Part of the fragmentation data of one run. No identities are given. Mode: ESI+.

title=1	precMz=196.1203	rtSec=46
mass/charge    abundance
-----------------------------
120.0792       100
172.0669       28
147.1074       21
163.0612       13
98.0564        12
84.0800        9
130.0868       9
170.1392       9
172.2251       8
163.0194       7
129.1005       7
112.0851       6
180.0630       6
94.0292        6

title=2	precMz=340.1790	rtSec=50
mass/charge    abundance
-----------------------------
110.0714       100
244.1313       41
323.1420       37
147.0753       29
155.0932       25
266.1256       23
227.1007       21
86.0969        13
188.0681       13
288.1109       13
305.1359       11
244.1625       10
146.0594       10
130.0485       9

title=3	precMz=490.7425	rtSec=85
mass/charge    abundance
-----------------------------
360.6870       100
361.1889       45
116.0679       21
110.0709       18
341.1814       15
244.1268       14
361.6888       12
261.1235       9
303.1580       9
245.1275       9
129.1009       8
84.0795        6
229.1486       6
488.2531       5

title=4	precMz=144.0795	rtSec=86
mass/charge    abundance
-----------------------------
144.0776       100
116.9627       12
117.0666       11
142.0557       7
84.9594        6

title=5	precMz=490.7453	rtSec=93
mass/charge    abundance
-----------------------------
360.6868       100
361.1892       38
116.0697       11
110.0710       10
361.6908       9
129.1029       8
488.2547       8
245.1313       7
229.1541       6
341.1758       6
244.1286       6
144.0804       5
315.0623       4
84.0439        3

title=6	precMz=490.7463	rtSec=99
mass/charge    abundance
-----------------------------
360.6885       100
361.1898       50
116.0692       17
244.1274       15
315.0632       12
110.0722       12
303.1567       7
245.1254       6
361.6893       6
341.1765       6
271.0749       5
129.1031       4
217.1335       4
181.1331       4

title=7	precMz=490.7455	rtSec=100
mass/charge    abundance
-----------------------------
360.6869       100
361.1929       54
244.1273       20
245.1302       19
110.0713       14
116.0710       14
129.1018       12
465.1759       11
217.1322       11
120.0822       10
84.0440        9
341.1816       9
315.0663       9
488.2473       9

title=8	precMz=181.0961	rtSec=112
mass/charge    abundance
-----------------------------
181.0941       100
153.1052       40
125.0686       39
121.0650       23
84.0461        12
153.0637       10
125.9564       9
102.0216       8
131.9743       8
164.0162       7
122.0853       7
96.0379        6
163.0890       6
153.1337       6

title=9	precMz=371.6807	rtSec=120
mass/charge    abundance
-----------------------------
136.0763       100
329.0251       63
86.0962        38
256.0616       29
301.0295       26
185.1288       25
144.0795       23
91.0539        21
129.1027       20
252.1368       20
157.1053       19
320.1645       18
84.0768        18
110.0743       16

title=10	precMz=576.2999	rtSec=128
mass/charge    abundance
-----------------------------
314.1704       100
576.2983       41
110.0710       37
217.1209       35
266.1245       29
155.0923       29
419.7186       27
428.2141       25
245.1279       25
235.1181       24
331.1608       24
363.1763       16
120.0801       15
315.1691       15

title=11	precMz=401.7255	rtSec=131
mass/charge    abundance
-----------------------------
244.1283       100
84.0804        42
147.0754       30
299.2072       24
136.0748       23
129.1008       18
227.1018       15
130.0486       13
396.2608       12
245.1307       10
281.1964       10
181.1326       10
261.1227       9
338.8456       8

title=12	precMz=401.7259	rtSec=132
mass/charge    abundance
-----------------------------
244.1280       100
84.0804        53
136.0749       39
147.0761       34
129.1013       31
299.2064       24
227.1006       15
130.0492       15
396.2602       12
181.1335       12
233.1283       10
281.1946       10
338.8468       9
261.1208       8

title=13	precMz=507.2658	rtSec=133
mass/charge    abundance
-----------------------------
507.2658       100
110.0710       73
244.1650       38
84.0803        16
129.1024       16
266.1622       16
181.0966       8
226.1556       8
395.2041       8
155.0926       7
147.1103       7
111.0737       6
217.1319       6
248.1474       5

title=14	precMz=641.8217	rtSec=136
mass/charge    abundance
-----------------------------
314.1709       100
269.1060       48
217.1180       47
641.8220       47
235.1181       25
110.0699       24
397.1656       23
315.1729       18
485.2366       16
166.0599       14
266.1243       14
363.1784       13
533.7707       11
207.1231       10

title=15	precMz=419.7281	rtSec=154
mass/charge    abundance
-----------------------------
230.1136       100
337.2254       38
155.0810       36
217.1338       28
365.2200       28
183.1499       21
213.0875       14
245.1287       14
399.2020       12
127.0864       12
120.0815       12
133.0600       10
252.1362       9
231.1168       9

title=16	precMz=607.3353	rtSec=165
mass/charge    abundance
-----------------------------
230.1133       100
136.0754       26
155.0810       20
231.1149       14
183.1485       13
213.1598       12
185.1642       12
365.2179       12
213.0858       11
217.1318       11
86.0961        10
245.1274       10
120.0803       9
594.3267       8

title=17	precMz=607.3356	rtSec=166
mass/charge    abundance
-----------------------------
230.1135       100
136.0755       24
217.1337       15
185.1636       14
155.0816       13
183.1492       12
287.1505       11
213.1581       11
231.1151       10
365.2193       9
259.1565       9
213.0876       8
120.0796       8
86.0972        8

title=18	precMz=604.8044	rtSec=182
mass/charge    abundance
-----------------------------
230.1130       100
343.1646       39
337.2234       29
180.1001       28
315.1708       22
365.2184       20
229.1520       19
116.0709       10
231.1167       10
244.1302       10
371.1602       10
338.2254       9
344.1639       9
213.0858       9

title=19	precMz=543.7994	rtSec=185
mass/charge    abundance
-----------------------------
116.0696       100
229.1521       44
233.1377       33
251.1392       30
86.0944        29
180.1002       28
152.0698       26
136.0759       22
120.0555       22
223.1430       20
207.1100       18
261.1231       16
279.1324       16
142.0632       13

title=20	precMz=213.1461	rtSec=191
mass/charge    abundance
-----------------------------
213.1455       100
81.0712        5
86.0971        4
202.0445       4
133.0967       4
140.0169       3
199.0667       3
140.1313       3
198.0015       3
87.0947        3
129.9344       2
197.1495       2
121.0864       2
139.1174       2

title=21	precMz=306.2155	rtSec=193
mass/charge    abundance
-----------------------------
306.2166       100
137.0710       34
165.1380       14
278.2213       9
109.0757       6
136.0999       6
194.1438       4
138.0721       4
190.0831       4
304.1279       3
152.0806       3
135.0895       3
146.0596       3
153.1368       3

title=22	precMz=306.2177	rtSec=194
mass/charge    abundance
-----------------------------
306.2173       100
165.1399       35
137.0720       27
136.0749       15
182.0831       15
189.0699       11
165.0516       10
160.0913       9
118.0641       9
278.2312       9
166.1447       8
184.0775       8
190.0833       8
129.0724       7

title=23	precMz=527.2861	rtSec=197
mass/charge    abundance
-----------------------------
200.0698       100
299.1387       39
271.1431       36
229.1555       19
172.0748       13
300.1427       9
272.1455       7
201.0752       7
185.0462       6
120.0800       5
166.0878       4
86.0963        3
171.0642       3
145.0645       2

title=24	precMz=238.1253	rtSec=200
mass/charge    abundance
-----------------------------
198.1127       100
206.1008       43
194.1011       36
193.0459       29
208.0840       28
152.1082       23
195.1102       22
180.0660       21
130.0781       20
181.0439       20
178.0691       19
194.0291       19
197.1272       18
165.0549       18

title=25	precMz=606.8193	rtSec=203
mass/charge    abundance
-----------------------------
230.1125       100
136.0744       53
365.2176       24
155.0804       18
344.1775       17
337.2194       17
154.1242       12
183.1472       11
594.3214       11
583.3224       10
231.1184       10
472.2412       8
245.1268       8
217.1362       8

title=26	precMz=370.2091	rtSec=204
mass/charge    abundance
-----------------------------
273.1347       100
229.1543       71
301.1286       67
178.0592       48
206.0545       35
274.1364       21
183.1490       12
211.1437       12
302.1320       11
160.0493       8
86.0963        8
207.0562       7
230.1527       7
179.0631       6

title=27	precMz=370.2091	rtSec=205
mass/charge    abundance
-----------------------------
273.1329       100
301.1283       68
229.1545       66
178.0594       45
206.0558       31
183.1484       20
274.1362       15
302.1331       12
211.1438       10
86.0961        10
160.0484       9
230.1529       8
179.0638       6
188.0463       5

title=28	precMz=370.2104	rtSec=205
mass/charge    abundance
-----------------------------
273.1344       100
301.1278       80
178.0592       57
229.1534       37
206.0546       35
274.1352       18
86.0960        16
183.1469       13
302.1304       10
160.0468       10
211.1381       9
188.0451       9
230.1559       7
132.0523       6

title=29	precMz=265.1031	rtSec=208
mass/charge    abundance
-----------------------------
265.1043       100
206.1346       8
150.1314       8
263.1235       8
144.0315       6
242.1264       6
135.0875       6
200.9988       6
244.0363       6
212.9930       5
239.1437       5
193.0927       5
236.0518       4
263.1586       3

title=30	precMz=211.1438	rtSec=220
mass/charge    abundance
-----------------------------
211.1460       100
98.0571        20
86.0982        12
183.1471       9
114.0919       4
177.1757       4
207.0990       4
184.1529       4
151.0597       3
155.1568       3
105.0336       3
138.1245       3
156.1517       3
177.0653       3

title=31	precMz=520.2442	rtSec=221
mass/charge    abundance
-----------------------------
520.2417       100
463.6985       38
464.2043       37
249.1615       8
107.0466       7
86.0949        6
243.1134       6
324.1490       5
464.7182       5
335.0883       5
273.1086       5
277.1104       5
414.6860       5
451.9895       4

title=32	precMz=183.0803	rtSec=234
mass/charge    abundance
-----------------------------
105.0328       100
183.0820       51
159.9667       26
141.9582       21
155.1180       18
164.0811       13
112.1148       10
113.9619       10
140.0792       9
125.9624       9
131.9786       9
97.9695        8
169.0565       7
89.9370        7

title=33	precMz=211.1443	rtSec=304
mass/charge    abundance
-----------------------------
211.1473       100
154.0714       16
138.1284       11
171.0115       9
156.1577       8
195.0971       7
196.0940       6
194.1140       5
194.9442       5
165.1042       5
169.1279       5

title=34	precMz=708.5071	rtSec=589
mass/charge    abundance
-----------------------------
663.4522       100
495.2643       59
439.2014       45
664.4573       43
327.0759       34
496.2667       26
383.1380       20
607.3921       20
551.3255       16
251.0475       12
440.2049       11
608.3926       11
708.5065       9
328.0778       9

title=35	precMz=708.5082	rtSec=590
mass/charge    abundance
-----------------------------
663.4515       100
664.4543       43
495.2649       41
607.3900       27
439.2020       25
327.0766       17
551.3247       12
496.2661       11
665.4581       11
608.3936       10
708.5063       9
383.1377       8
251.0468       8
440.2043       5

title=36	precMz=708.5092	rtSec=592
mass/charge    abundance
-----------------------------
663.4514       100
664.4549       41
495.2636       37
607.3895       28
439.2027       25
327.0766       15
608.3917       12
551.3275       10
496.2682       10
383.1384       9
665.4587       8
708.5081       8
440.2042       6
251.0449       5

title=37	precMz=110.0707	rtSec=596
mass/charge    abundance
-----------------------------
110.0692       100
109.0754       49
109.0516       13
110.1431       5

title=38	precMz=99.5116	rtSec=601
mass/charge    abundance
-----------------------------
97.0086        100
88.0031        35
98.0055        17
78.9990        5
96.0136        3
74.9386        3
87.9610        3
90.9480        2
93.9475        2

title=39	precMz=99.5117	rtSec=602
mass/charge    abundance
-----------------------------
97.0095        100
88.0038        62
87.0024        39
98.0053        26
96.0090        18
79.0056        7
88.9975        6
77.9994        6
91.9650        5
92.9473        5
89.9737        4
88.0378        4
90.9452        4
81.9357        3

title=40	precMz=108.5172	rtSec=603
mass/charge    abundance
-----------------------------
96.0093        100
87.0043        77
106.0145       15
95.0118        15
105.0139       13
97.0084        12
99.0152        12
86.0080        8
77.9990        6
104.0164       3
88.0226        3
99.9465        3
97.9530        3
88.0020        2

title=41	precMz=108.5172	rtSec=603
mass/charge    abundance
-----------------------------
87.0040        100
96.0089        97
97.0106        10
86.0069        7
77.9999        6
95.0091        5
90.9463        5
104.0169       4
105.0147       4
90.9059        3
77.9810        3
99.9480        3
98.0158        3
87.0840        3

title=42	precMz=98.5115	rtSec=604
mass/charge    abundance
-----------------------------
96.0087        100
87.0038        90
86.0051        11
95.0109        8
90.9451        7

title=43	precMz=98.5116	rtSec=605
mass/charge    abundance
-----------------------------
96.0098        100
87.0038        79
77.9973        8
95.0096        5
90.9482        4
77.0019        3
97.0100        3
87.0964        3
89.9644        3
86.0034        2

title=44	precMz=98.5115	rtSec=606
mass/charge    abundance
-----------------------------
87.0040        100
96.0084        93
77.9994        7
97.0096        7
95.0134        6
90.9485        5
86.0054        2
86.0867        2

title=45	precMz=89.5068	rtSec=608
mass/charge    abundance
-----------------------------
87.0039        100
77.9988        7
86.0076        5
88.0061        3

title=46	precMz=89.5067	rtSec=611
mass/charge    abundance
-----------------------------
87.0042        100
86.0050        7
78.0009        3

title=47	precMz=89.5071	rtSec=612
mass/charge    abundance
-----------------------------
87.0040        100
77.9983        8
86.0058        7

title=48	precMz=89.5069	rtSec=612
mass/charge    abundance
-----------------------------
87.0037        100
86.0066        6
78.0020        2

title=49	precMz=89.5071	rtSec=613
mass/charge    abundance
-----------------------------
87.0038        100
77.9980        6
86.0059        4

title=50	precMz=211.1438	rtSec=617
mass/charge    abundance
-----------------------------
211.1458       100
138.1275       12
98.0587        10
154.0710       10
162.0086       5
170.9179       5
147.9957       4
207.9444       4
165.9598       4
183.1169       4
86.0927        4
79.0533        4
155.9895       4
183.1417       4

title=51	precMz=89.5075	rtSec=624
mass/charge    abundance
-----------------------------
87.0035        100
77.9979        9
86.0055        9
78.0858        3

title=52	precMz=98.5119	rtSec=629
mass/charge    abundance
-----------------------------
87.0041        100
96.0087        46
77.9995        26
97.0089        22
86.0081        18
95.0144        14
90.9395        4

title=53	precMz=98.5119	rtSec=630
mass/charge    abundance
-----------------------------
87.0032        100
96.0091        76
86.0065        14
80.0525        10
84.0038        8
77.9986        7
97.0077        7
95.0105        7

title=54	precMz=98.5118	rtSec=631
mass/charge    abundance
-----------------------------
87.0039        100
96.0105        94
88.0257        10
86.0074        10
85.9943        10
97.0042        7
77.0011        7

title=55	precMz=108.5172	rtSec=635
mass/charge    abundance
-----------------------------
87.0035        100
96.0100        23
77.9986        21
86.0063        14
95.0139        14
90.9030        11
94.9957        10
90.9464        10

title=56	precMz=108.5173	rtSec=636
mass/charge    abundance
-----------------------------
96.0089        100
87.0027        34
105.0141       29
95.9940        13
99.0112        12
86.0060        11
95.0085        8
89.9334        8
88.9540        6

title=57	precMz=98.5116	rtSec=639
mass/charge    abundance
-----------------------------
87.0032        100
96.0103        26
86.0055        9
97.0085        9
90.9481        4

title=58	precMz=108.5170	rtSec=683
mass/charge    abundance
-----------------------------
96.0093        100
87.0043        61
86.0067        17
95.0477        12
87.0759        11
105.0147       10
77.9995        7
95.0118        7

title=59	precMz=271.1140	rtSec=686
mass/charge    abundance
-----------------------------
271.1140       100
211.0031       14
178.9658       10
227.9602       9
258.8618       8
99.0548        8
210.9452       7
155.9675       6
148.9616       6
161.9504       6
199.0150       5

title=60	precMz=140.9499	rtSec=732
mass/charge    abundance
-----------------------------
140.9491       100
118.9465       10
90.9467        9
116.9801       8
82.0255        8
98.9832        8
131.9500       7
117.9581       6
128.9487       6
132.9868       5

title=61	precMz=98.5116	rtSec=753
mass/charge    abundance
-----------------------------
96.0084        100
87.0038        76
96.0508        9
86.0802        7
97.0084        6
86.0013        5
88.0048        4
96.0777        2

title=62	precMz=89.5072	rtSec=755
mass/charge    abundance
-----------------------------
87.0039        100
77.9981        30
87.5062        16
75.4954        13
86.5028        6
79.6080        4

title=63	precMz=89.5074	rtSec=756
mass/charge    abundance
-----------------------------
87.0044        100
86.0066        8
86.9830        5
82.9963        5
87.0624        3

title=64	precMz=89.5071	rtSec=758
mass/charge    abundance
-----------------------------
87.0038        100
86.0081        10
78.0000        4

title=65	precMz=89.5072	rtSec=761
mass/charge    abundance
-----------------------------
87.0043        100
77.0026        5
77.9999        4
86.0085        3

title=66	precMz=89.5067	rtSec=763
mass/charge    abundance
-----------------------------
87.0043        100
86.0096        4
82.9969        4
76.9975        3
78.0004        2

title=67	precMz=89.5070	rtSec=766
mass/charge    abundance
-----------------------------
87.0037        100
82.9957        8
78.0006        5
86.0030        4

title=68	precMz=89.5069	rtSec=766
mass/charge    abundance
-----------------------------
87.0040        100
78.0002        14
86.5021        11
86.0072        8
86.1786        5
84.5010        4
87.5071        3

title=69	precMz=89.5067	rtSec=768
mass/charge    abundance
-----------------------------
87.0043        100
77.9973        15
86.0057        10
87.0720        5

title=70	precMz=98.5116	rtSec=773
mass/charge    abundance
-----------------------------
87.0031        100
96.0108        80
90.9487        12
86.0037        10
77.9995        7

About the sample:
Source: Escherichia coli
Mass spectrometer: maXis 4G
Sample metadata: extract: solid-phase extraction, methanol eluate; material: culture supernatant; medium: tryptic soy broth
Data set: AMG Bloom Attack
Tags: bacteria, cultures, bloom
Repository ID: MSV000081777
